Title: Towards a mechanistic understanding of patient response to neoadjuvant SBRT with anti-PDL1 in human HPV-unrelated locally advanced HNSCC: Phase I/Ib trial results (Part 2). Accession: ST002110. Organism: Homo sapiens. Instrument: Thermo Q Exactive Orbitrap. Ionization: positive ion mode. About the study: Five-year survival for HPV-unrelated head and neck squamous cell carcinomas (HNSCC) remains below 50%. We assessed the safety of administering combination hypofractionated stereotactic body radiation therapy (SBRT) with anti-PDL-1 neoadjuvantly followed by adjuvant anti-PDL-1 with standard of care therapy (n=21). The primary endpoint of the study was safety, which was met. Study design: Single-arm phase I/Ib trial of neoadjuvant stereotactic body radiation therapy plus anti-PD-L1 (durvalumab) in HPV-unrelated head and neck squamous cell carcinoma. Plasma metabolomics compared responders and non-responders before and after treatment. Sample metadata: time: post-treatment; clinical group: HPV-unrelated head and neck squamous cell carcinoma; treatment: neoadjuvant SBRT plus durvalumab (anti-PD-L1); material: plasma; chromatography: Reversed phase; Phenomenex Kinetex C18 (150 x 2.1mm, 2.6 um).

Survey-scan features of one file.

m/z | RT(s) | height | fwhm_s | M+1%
266.849 | 39 | 1.8e6 | 1 | -
140.068 | 39 | 1.7e6 | 1 | -
271.039 | 39 | 7.1e5 | 1 | -
328.998 | 39 | 5.9e5 | 1 | -
150.014 | 39 | 5.2e5 | 2 | -
98.919 | 39 | 4.8e5 | 2 | -
162.112 | 40 | 1.4e8 | 1 | 8
203.052 | 40 | 9.8e7 | 2 | 7
114.066 | 40 | 4.2e7 | 1 | 4
147.076 | 40 | 1.3e7 | 3 | 5
90.055 | 40 | 1.1e7 | 1 | 3
383.115 | 40 | 1.1e7 | 2 | 14
256.820 | 40 | 7.1e6 | 1 | -
169.058 | 40 | 5.3e6 | 2 | 4
254.823 | 40 | 5.2e6 | 1 | -
196.865 | 40 | 4.7e6 | 1 | -
198.862 | 40 | 4.3e6 | 1 | -
138.906 | 40 | 4.2e6 | 1 | -
151.144 | 40 | 3.4e6 | 1 | -
258.817 | 40 | 3.3e6 | 1 | -
120.065 | 40 | 3.2e6 | 2 | -
140.903 | 40 | 2.9e6 | 1 | -
219.026 | 40 | 2.5e6 | 2 | 8
164.930 | 40 | 2.4e6 | 3 | -
494.842 | 40 | 2.2e6 | 1 | -
176.103 | 40 | 1.9e6 | 3 | -
198.085 | 40 | 1.6e6 | 2 | -
148.060 | 40 | 1.6e6 | 3 | -
164.029 | 40 | 1.5e6 | 1 | -
159.076 | 40 | 1.4e6 | 2 | -
200.859 | 40 | 1.4e6 | 1 | -
169.986 | 40 | 9.5e5 | 2 | -
248.998 | 40 | 9.2e5 | 1 | -
220.066 | 40 | 8.0e5 | 1 | -
132.065 | 40 | 7.2e5 | 3 | -
151.048 | 40 | 6.8e5 | 2 | -
102.055 | 40 | 6.1e5 | 3 | -
222.888 | 40 | 5.8e5 | 1 | -
192.024 | 40 | 5.5e5 | 1 | -
214.006 | 40 | 4.8e5 | 1 | -
366.913 | 40 | 4.4e5 | 1 | -
152.032 | 40 | 4.4e5 | 2 | -
148.004 | 40 | 4.4e5 | 2 | -
76.076 | 40 | 1.9e7 | 1 | 3
74.060 | 40 | 6.2e6 | 2 | -
318.969 | 40 | 4.6e6 | 1 | -
244.079 | 40 | 4.5e6 | 2 | 8
261.011 | 40 | 4.1e6 | 1 | -
193.154 | 40 | 4.0e6 | 1 | -
129.066 | 40 | 3.4e6 | 2 | 5
320.966 | 40 | 3.0e6 | 1 | -
142.948 | 40 | 1.5e6 | 2 | -
306.957 | 40 | 9.4e5 | 2 | -
323.011 | 40 | 8.9e5 | 1 | -
436.883 | 40 | 6.6e5 | 1 | -
146.117 | 40 | 2.7e6 | 1 | -
124.897 | 40 | 2.5e6 | 1 | -
126.895 | 40 | 2.4e6 | 1 | -
74.096 | 40 | 1.9e6 | 1 | -
198.097 | 40 | 8.9e5 | 1 | -
116.070 | 41 | 8.0e7 | 2 | 5
70.065 | 41 | 4.2e6 | 2 | 5
102.066 | 41 | 1.4e6 | 2 | -
122.027 | 41 | 8.0e5 | 2 | -
204.123 | 41 | 5.7e7 | 1 | 10
236.998 | 41 | 5.1e7 | 3 | -
429.024 | 41 | 2.7e7 | 2 | 13
130.050 | 41 | 8.2e6 | 3 | 6
229.118 | 41 | 2.8e6 | 1 | -
160.133 | 41 | 1.8e6 | 1 | -
144.102 | 41 | 1.3e6 | 2 | -
444.999 | 41 | 9.0e5 | 2 | -
267.058 | 41 | 8.9e5 | 1 | -
163.053 | 41 | 7.9e5 | 1 | -
253.066 | 41 | 7.5e5 | 1 | -
215.016 | 41 | 7.8e8 | 2 | 7
86.096 | 41 | 3.3e8 | 2 | 6
132.102 | 41 | 7.2e7 | 1 | 6
118.086 | 41 | 7.1e7 | 3 | 5
210.061 | 41 | 6.4e7 | 2 | 6
407.042 | 41 | 4.6e7 | 1 | 14
72.081 | 41 | 1.7e7 | 2 | 4
129.018 | 41 | 1.7e7 | 1 | 5
182.081 | 41 | 1.6e7 | 1 | 9
166.086 | 41 | 1.6e7 | 2 | 10
193.034 | 41 | 1.3e7 | 2 | 7
147.029 | 41 | 1.1e7 | 2 | 4
230.990 | 41 | 1.0e7 | 2 | 5
175.024 | 41 | 9.8e6 | 2 | 8
169.035 | 41 | 8.7e6 | 1 | 4
139.002 | 41 | 6.8e6 | 1 | 7
150.058 | 41 | 5.6e6 | 1 | 7
229.154 | 41 | 4.9e6 | 1 | 10
350.084 | 41 | 4.8e6 | 1 | 16
136.076 | 41 | 4.5e6 | 1 | 10
137.046 | 41 | 4.3e6 | 1 | 5
130.086 | 41 | 3.6e6 | 1 | 8
165.054 | 41 | 3.3e6 | 1 | 9
157.013 | 41 | 2.9e6 | 1 | -
144.982 | 41 | 2.8e6 | 2 | -
